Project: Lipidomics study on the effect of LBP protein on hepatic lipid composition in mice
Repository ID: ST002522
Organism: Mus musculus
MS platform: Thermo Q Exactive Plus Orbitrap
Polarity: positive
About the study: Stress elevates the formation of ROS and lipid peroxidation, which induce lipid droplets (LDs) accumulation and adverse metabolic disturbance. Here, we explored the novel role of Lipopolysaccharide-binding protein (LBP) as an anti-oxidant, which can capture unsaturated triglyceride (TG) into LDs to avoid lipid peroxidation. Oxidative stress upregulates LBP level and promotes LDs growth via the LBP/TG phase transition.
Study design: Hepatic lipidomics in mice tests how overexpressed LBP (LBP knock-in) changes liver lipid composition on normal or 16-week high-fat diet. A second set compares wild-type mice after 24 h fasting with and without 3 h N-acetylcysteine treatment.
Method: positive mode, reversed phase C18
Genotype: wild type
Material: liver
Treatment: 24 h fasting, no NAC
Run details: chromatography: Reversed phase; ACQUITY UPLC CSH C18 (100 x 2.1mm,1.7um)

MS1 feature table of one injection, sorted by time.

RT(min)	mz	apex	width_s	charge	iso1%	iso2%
9.55	385.2728	8.9e6	5	-	-	-
9.55	311.2359	2.7e6	5	-	-	-
9.55	792.5863	2.1e6	7	-	-	-
9.56	780.5528	1.7e7	7	1	42	-
9.56	770.6042	9.5e6	7	1	47	-
9.58	1484.1023	7.9e6	5	1	87	46
9.58	1488.0980	6.8e6	5	1	110	65
9.58	1492.1259	6.2e6	5	1	68	-
9.58	1458.0869	4.7e6	6	1	103	-
9.58	1502.1099	2.5e6	11	1	91	-
9.60	1544.1592	8.9e6	5	1	84	-
9.60	1465.1653	7.4e6	3	-	-	-
9.60	1526.1121	4.3e6	4	1	83	-
9.60	1500.0909	1.8e6	6	-	-	-
9.62	606.5093	4.8e6	9	1	44	-
9.62	1516.1253	2.4e6	5	1	112	-
9.62	1540.1259	2.0e6	4	-	-	-
9.63	658.5393	1.1e7	5	-	-	-
9.63	776.5555	8.6e6	7	1	43	-
9.63	1594.1729	6.6e6	7	1	124	-
9.63	620.5239	3.9e6	4	-	-	-
9.63	1514.1117	2.7e6	5	-	-	-
9.65	820.5831	1.8e7	4	1	50	-
9.65	1543.1461	2.7e6	8	-	-	-
9.67	798.5990	1.6e7	6	1	53	-
9.67	708.5552	9.5e6	6	1	54	-
9.67	1518.1428	5.0e6	10	1	83	-
9.69	760.9612	6.2e6	4	1	57	-
9.69	380.0348	2.9e6	4	-	-	-
9.69	380.2854	2.7e6	6	-	-	-
9.71	732.5548	5.6e6	5	1	53	-
9.71	754.9878	1.8e6	4	-	-	-
9.73	700.5265	5.5e6	7	1	36	-
9.73	752.5568	4.1e6	6	-	-	-
9.73	1542.1405	3.0e6	9	-	-	-
9.76	202.9032	1.2e7	8	-	-	-
9.76	811.0205	4.4e6	8	1	54	-
9.76	810.1642	3.5e6	4	-	-	-
9.78	757.6201	3.2e6	20	1	74	-
9.80	1646.2065	8.1e6	6	1	88	69
